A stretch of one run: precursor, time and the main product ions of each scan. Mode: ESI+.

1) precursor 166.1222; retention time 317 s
165.058(1) | 165.070(4) | 166.063(45) | 166.077(18) | 166.122(100)

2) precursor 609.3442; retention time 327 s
165.089(86) | 170.943(54) | 183.880(48) | 210.844(50) | 227.105(62) | 254.273(49) | 255.099(52) | 311.055(48) | 393.200(56) | 591.231(100)

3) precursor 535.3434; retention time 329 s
127.038(1) | 145.049(1) | 149.095(1) | 151.075(1) | 191.107(1) | 473.206(1) | 489.208(1) | 503.188(1) | 517.199(2) | 535.339(100)

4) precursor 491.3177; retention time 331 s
175.075(2) | 320.110(2) | 429.186(3) | 445.191(2) | 447.193(4) | 455.203(2) | 459.159(3) | 473.163(4) | 473.224(5) | 491.317(100)

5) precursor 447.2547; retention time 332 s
365.172(53) | 375.198(79) | 383.183(66) | 385.199(51) | 401.149(49) | 401.196(55) | 403.168(67) | 411.176(56) | 429.139(61) | 429.186(100)

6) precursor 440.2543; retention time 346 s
408.228(100) | 422.144(22)

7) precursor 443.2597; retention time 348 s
148.075(2) | 379.189(1) | 383.185(1) | 397.165(1) | 399.176(1) | 407.182(1) | 411.227(1) | 425.147(2) | 425.193(2) | 443.257(100)

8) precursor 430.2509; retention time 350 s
252.158(1) | 290.131(1) | 392.277(5) | 393.281(2) | 394.283(1) | 430.251(100)

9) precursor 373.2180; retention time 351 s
224.199(1) | 225.203(2) | 323.239(1) | 341.249(1) | 355.265(1) | 373.217(100)

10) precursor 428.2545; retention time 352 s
252.158(1) | 288.135(1) | 392.278(6) | 393.281(2) | 428.254(100)

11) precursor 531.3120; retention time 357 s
137.096(69) | 145.101(83) | 147.116(75) | 149.096(67) | 155.107(71) | 163.074(67) | 175.075(66) | 175.112(67) | 487.226(91) | 513.203(100)

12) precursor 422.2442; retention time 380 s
354.241(4) | 390.218(100) | 391.221(13) | 422.241(13)

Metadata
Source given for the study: environmental samples
Mass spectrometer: LTQ Orbitrap Elite
Material: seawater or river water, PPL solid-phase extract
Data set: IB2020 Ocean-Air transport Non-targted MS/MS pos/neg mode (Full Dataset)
